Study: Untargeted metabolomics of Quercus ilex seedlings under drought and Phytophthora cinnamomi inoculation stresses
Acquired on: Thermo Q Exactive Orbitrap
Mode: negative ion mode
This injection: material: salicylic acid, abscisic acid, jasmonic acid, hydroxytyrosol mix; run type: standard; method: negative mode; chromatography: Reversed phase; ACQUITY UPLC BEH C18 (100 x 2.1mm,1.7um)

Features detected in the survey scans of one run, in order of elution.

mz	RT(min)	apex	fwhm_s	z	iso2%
395.1779	10.54	1.4e5	19	-	-
176.9359	10.54	1.2e5	4	-	-
340.8631	10.54	1.0e5	3	-	-
869.0830	10.54	1.0e5	12	-	-
271.2279	10.55	4.0e5	3	-	-
112.9458	10.55	3.9e5	11	-	-
118.9265	10.55	3.3e5	20	-	-
83.9307	10.57	1.8e5	178	-	-
727.0913	10.57	1.3e5	18	-	-
670.3033	10.57	8.5e4	12	-	-
447.1433	10.58	5.9e5	8	-	-
597.1338	10.58	5.7e5	18	1	-
523.1291	10.58	3.7e5	15	1	-
530.1497	10.58	2.9e5	17	-	-
515.1304	10.58	2.9e5	8	-	-
197.0271	10.58	2.8e5	14	-	-
591.1167	10.58	2.5e5	15	-	-
117.9191	10.58	2.2e5	120	-	-
81.2977	10.58	1.3e5	15	-	-
606.8522	10.58	1.2e5	20	-	-
96.9663	10.58	1.1e5	21	-	-
383.1426	10.58	9.6e4	9	-	-
259.9333	10.58	9.6e4	14	-	-
112.9919	10.59	9.3e5	20	-	-
116.9209	10.59	7.4e5	307	-	-
279.1635	10.59	5.6e5	4	-	-
659.1043	10.59	1.7e5	15	-	-
583.1183	10.59	1.4e5	6	-	-
183.0116	10.59	1.1e5	4	-	-
256.9305	10.59	1.1e5	24	-	-
164.9444	10.59	8.4e4	8	-	-
349.2415	10.61	1.8e5	4	-	-
474.8677	10.61	8.0e4	9	-	-
163.0036	10.62	1.3e5	20	-	-
441.1266	10.62	1.0e5	4	-	-
162.0489	10.62	8.3e4	6	-	-
436.8770	10.63	2.0e5	68	-	-
174.9633	10.63	1.4e5	13	-	-
687.8695	10.63	1.1e5	4	-	-
546.8349	10.63	1.0e5	6	-	-
113.0117	10.65	2.0e5	26	-	-
297.2432	10.65	1.8e5	3	-	-
96.9727	10.65	1.4e5	5	-	-
113.5563	10.66	9.3e5	12	-	-
568.9027	10.66	1.8e5	25	-	-
133.9234	10.66	7.9e4	4	-	-
102.9319	10.68	1.0e6	201	-	-
112.4190	10.68	9.0e5	8	-	-
91.4606	10.68	2.4e5	13	-	-
337.1842	10.68	1.3e5	26	-	-
478.8476	10.68	1.1e5	7	-	-
101.9413	10.68	1.1e5	7	-	-
271.2279	10.69	6.6e5	3	-	-
421.1876	10.69	5.3e5	4	-	-
489.1753	10.69	2.4e5	3	-	-
199.9316	10.69	1.3e5	15	-	-
459.8921	10.69	9.9e4	11	-	-
96.9713	10.70	2.0e5	7	-	-
448.8598	10.70	1.4e5	20	-	-
275.1686	10.70	1.2e5	5	-	-
234.9486	10.70	1.0e5	7	-	-
277.1841	10.72	2.2e5	4	-	-
450.9129	10.72	1.1e5	24	-	-
354.8516	10.72	8.7e4	4	-	-
570.9001	10.73	1.5e5	18	-	-
536.9398	10.73	1.4e5	7	-	-
534.9420	10.73	1.3e5	13	-	-
313.1643	10.74	4.8e5	5	-	-
172.9412	10.74	9.5e4	7	-	-
489.2141	10.76	2.0e5	4	-	-
458.8375	10.76	1.3e5	11	-	-
378.8672	10.76	9.2e4	8	-	-
407.1872	10.77	4.1e5	22	1	-
297.2432	10.77	1.9e5	4	-	-
219.9515	10.77	9.7e4	7	-	-
112.9718	10.78	2.9e5	11	-	-
387.1142	10.78	1.3e5	9	-	-
572.8970	10.78	9.7e4	11	-	-
465.2138	10.80	2.9e5	3	-	-
616.8766	10.80	1.1e5	5	-	-
499.9174	10.80	9.8e4	7	-	-
99.9257	10.81	1.1e6	8	-	-
442.8940	10.81	3.5e5	201	-	-
478.8478	10.81	1.5e5	11	-	-
582.9187	10.81	1.4e5	16	-	-
238.9315	10.82	6.1e5	283	-	-
131.9474	10.82	2.1e5	48	-	-
584.9158	10.82	1.4e5	13	-	-
390.8502	10.82	1.2e5	20	-	-
234.9486	10.82	9.8e4	10	-	-
450.8985	10.82	8.5e4	10	-	-
580.9216	10.82	7.6e4	7	-	-
112.9722	10.84	2.9e5	4	-	-
113.1533	10.84	1.4e5	43	-	-
174.9635	10.84	1.4e5	9	-	-
1018.7526	10.84	1.3e5	19	-	-
316.9669	10.84	1.1e5	10	-	-
205.0336	10.84	1.0e5	13	-	-
269.1216	10.84	9.8e4	12	-	-
112.9460	10.85	3.7e5	10	-	-
458.8624	10.85	1.5e5	33	-	-
548.9581	10.85	1.1e5	11	-	-
534.8606	10.85	1.1e5	20	-	-
674.8384	10.85	1.1e5	7	-	-
441.2527	10.87	1.1e6	4	1	-
113.5576	10.87	3.8e5	6	-	-
112.9988	10.87	2.3e5	33	-	-
277.1841	10.87	2.2e5	4	-	-
341.1953	10.87	1.5e5	26	-	-
701.8440	10.87	1.3e5	15	-	-
157.0116	10.87	9.0e4	8	-	-
580.8681	10.88	9.7e4	11	-	-
291.1999	10.89	3.1e5	7	-	-
475.1749	10.89	1.9e5	20	-	-
180.9648	10.89	1.1e5	8	-	-
275.0385	10.89	9.1e4	6	-	-
662.8002	10.89	8.0e4	7	-	-
159.9819	10.91	1.5e5	16	-	-
596.9343	10.91	1.5e5	14	-	-
598.9319	10.91	1.3e5	11	-	-
222.9154	10.91	1.1e5	17	-	-
658.8896	10.91	1.0e5	9	-	-
374.9060	10.92	4.6e5	237	-	-
299.2589	10.92	4.0e5	4	-	-
523.2375	10.92	2.0e5	3	-	-
803.8248	10.92	1.6e5	32	-	-
672.7993	10.92	1.2e5	25	-	-
136.8628	10.92	9.7e4	6	-	-
485.2790	10.93	4.6e5	4	-	-
142.9288	10.93	2.6e5	98	-	-
509.8790	10.93	1.2e5	7	-	-
769.8314	10.93	1.1e5	7	-	-
334.8696	10.93	9.7e4	11	-	-
113.0118	10.95	2.0e5	30	-	-
466.8730	10.95	1.7e5	83	-	-
112.4210	10.95	1.6e5	11	-	-
98.9391	10.96	1.1e6	335	-	-
789.8510	10.96	1.6e5	18	-	-
403.2640	10.97	4.3e5	3	-	-
645.8543	10.97	1.1e5	6	-	-
165.0191	10.97	9.2e4	11	-	-
145.9235	10.99	5.1e5	182	-	-
529.3050	10.99	2.4e5	4	-	-
112.8192	10.99	2.0e5	44	-	-
96.9727	10.99	1.4e5	3	-	-
469.2657	11.00	8.4e5	6	1	-
398.8860	11.00	2.6e5	145	-	-
578.8685	11.00	2.4e5	119	-	-
113.0114	11.00	2.0e5	16	-	-
112.9955	11.01	2.3e5	44	-	-
876.7607	11.01	1.1e5	13	-	-
180.9647	11.01	1.0e5	8	-	-
130.9390	11.01	9.9e4	4	-	-
146.0247	11.01	9.6e4	6	-	-
505.3328	11.03	4.3e5	7	-	-
455.1421	11.03	1.4e5	11	-	-
328.1832	11.03	1.3e5	10	-	-
764.8472	11.03	1.2e5	8	-	-
316.9284	11.03	1.2e5	7	-	-
324.9179	11.03	1.1e5	19	-	-
597.1338	11.04	2.9e5	11	-	-
530.1498	11.04	1.1e5	6	-	-
523.1290	11.04	1.1e5	8	-	-
445.1438	11.04	1.1e5	3	-	-
334.8696	11.04	1.0e5	9	-	-
328.9035	11.06	7.8e5	279	-	-
355.1578	11.06	4.3e5	3	-	-
665.1216	11.06	1.1e5	9	-	-
567.9055	11.06	9.3e4	6	-	-
163.0400	11.06	9.2e4	5	-	-
100.9369	11.07	2.1e5	13	-	-
336.8557	11.07	8.0e4	6	-	-
112.9460	11.08	3.3e5	22	-	-
445.2604	11.08	2.1e5	6	-	-
164.9445	11.08	1.1e5	8	-	-
99.9257	11.10	1.1e6	136	-	-
128.9496	11.10	8.7e5	258	-	-
157.0117	11.10	1.1e5	24	-	-
128.0353	11.10	9.5e4	9	-	-
113.5564	11.11	6.6e5	16	-	-
112.9992	11.11	2.7e5	6	-	-
193.0602	11.11	1.4e5	18	-	-
734.8287	11.11	1.1e5	16	-	-
113.0025	11.11	1.1e5	8	-	-
361.1665	11.12	8.2e5	6	-	-
429.1538	11.12	2.9e5	5	-	-
91.4603	11.12	2.3e5	5	-	-
291.1999	11.12	1.8e5	4	-	-
497.1415	11.12	1.7e5	4	-	-
148.0614	11.12	1.1e5	12	-	-
483.2817	11.14	1.6e5	6	-	-
193.0352	11.14	1.3e5	37	-	-
714.8419	11.14	1.3e5	24	-	-
287.0382	11.14	1.0e5	7	-	-
132.9424	11.15	5.0e5	294	-	-
112.9466	11.15	2.5e5	6	-	-
619.8822	11.15	2.0e5	30	-	-
257.9189	11.15	1.8e5	136	-	-
174.9635	11.15	1.6e5	8	-	-
540.8561	11.15	1.4e5	8	-	-
